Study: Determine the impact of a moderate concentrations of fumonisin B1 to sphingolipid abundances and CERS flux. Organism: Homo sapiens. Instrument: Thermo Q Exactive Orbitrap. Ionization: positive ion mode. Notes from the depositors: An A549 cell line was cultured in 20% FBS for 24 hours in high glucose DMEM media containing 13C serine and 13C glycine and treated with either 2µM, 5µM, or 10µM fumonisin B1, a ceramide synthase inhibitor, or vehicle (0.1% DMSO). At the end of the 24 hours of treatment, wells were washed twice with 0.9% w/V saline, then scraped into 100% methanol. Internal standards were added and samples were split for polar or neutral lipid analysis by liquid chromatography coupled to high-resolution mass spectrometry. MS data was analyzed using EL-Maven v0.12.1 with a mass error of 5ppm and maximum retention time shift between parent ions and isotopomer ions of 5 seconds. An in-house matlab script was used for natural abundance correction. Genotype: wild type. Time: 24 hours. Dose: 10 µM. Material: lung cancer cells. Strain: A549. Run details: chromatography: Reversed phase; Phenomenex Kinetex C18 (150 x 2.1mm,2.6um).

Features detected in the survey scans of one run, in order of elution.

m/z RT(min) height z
856.716 14.53 2.2e5 1
1351.375 14.55 7.8e5 1
937.806 14.55 4.2e5 -
1021.306 14.55 1.9e5 1
706.744 14.56 3.4e5 1
565.556 14.56 3.2e5 1
657.586 14.56 1.9e5 -
689.717 14.57 3.4e5 1
583.566 14.57 2.8e5 1
679.671 14.57 1.9e5 -
605.551 14.58 4.6e5 -
918.756 14.58 3.6e5 -
523.473 14.58 1.5e5 -
862.787 14.59 1.7e6 1
912.803 14.59 4.0e5 -
700.650 14.59 4.0e5 1
868.678 14.59 4.0e5 1
658.650 14.59 2.4e5 -
997.628 14.59 2.0e5 1
659.654 14.59 2.0e5 -
800.690 14.59 1.9e5 1
938.809 14.59 1.8e5 -
676.660 14.59 1.5e5 -
768.708 14.60 1.2e6 1
832.671 14.60 9.4e5 1
660.657 14.60 6.9e5 1
678.667 14.60 4.9e5 -
867.743 14.60 2.7e5 -
852.646 14.60 2.6e5 1
699.650 14.60 2.1e5 -
773.663 14.60 2.0e5 -
689.645 14.60 1.9e5 -
1870.507 14.60 1.7e5 -
830.665 14.61 8.4e5 1
1164.703 14.63 1.8e5 1
859.690 14.64 1.7e5 -
936.802 14.65 5.4e5 -
344.225 14.65 1.6e5 -
587.585 14.66 3.7e5 1
341.305 14.66 2.4e5 -
607.566 14.67 1.2e6 1
642.604 14.67 9.6e5 1
647.559 14.67 8.4e5 1
856.680 14.67 4.2e5 1
895.697 14.69 4.9e5 -
1378.977 14.72 1.6e5 1
1400.969 14.73 7.8e5 1
1445.939 14.73 2.6e5 -
1421.006 14.73 1.5e5 -
1421.948 14.74 1.5e6 1
556.535 14.74 4.3e5 1
893.742 14.74 1.5e5 -
894.693 14.75 9.0e5 -
1399.966 14.76 8.3e5 -
1443.930 14.76 5.0e5 1
595.554 14.76 4.6e5 1
1353.352 14.76 2.2e5 1
888.747 14.77 5.0e5 -
1420.002 14.77 4.7e5 -
818.726 14.77 2.6e5 -
892.739 14.77 2.6e5 -
1465.911 14.77 2.3e5 1
606.554 14.77 2.0e5 -
873.776 14.77 1.4e6 -
889.750 14.80 3.5e5 -
594.551 14.81 1.0e6 -
866.812 14.82 6.0e5 -
492.427 14.82 1.5e5 -
897.828 14.83 1.8e5 -
920.709 14.84 8.0e5 1
676.649 14.84 2.7e5 1
654.667 14.84 9.1e5 1
1005.869 14.84 3.5e5 -
652.662 14.84 2.9e5 -
906.758 14.84 2.7e5 -
653.664 14.84 2.3e5 -
946.880 14.84 1.8e5 -
829.802 14.85 2.0e5 -
880.680 14.85 1.7e5 -
882.688 14.86 2.1e5 1
881.683 14.86 1.8e5 -
1001.837 14.87 4.5e5 -
1025.837 14.87 3.8e5 1
357.147 14.87 1.7e5 -
668.619 14.88 4.9e5 1
946.727 14.88 4.0e5 1
633.582 14.88 3.4e5 1
673.575 14.88 3.0e5 1
1029.869 14.88 1.6e5 1
980.773 14.89 1.8e5 -
1387.966 14.89 1.7e5 -
883.773 14.90 1.3e6 -
1404.993 14.90 5.4e5 -
920.312 14.90 4.2e5 1
1000.834 14.91 6.2e5 -
1024.834 14.91 5.3e5 -
1409.948 14.91 3.1e5 1
1467.008 14.91 2.1e5 -
1002.840 14.91 2.0e5 -
1405.996 14.92 5.1e5 1
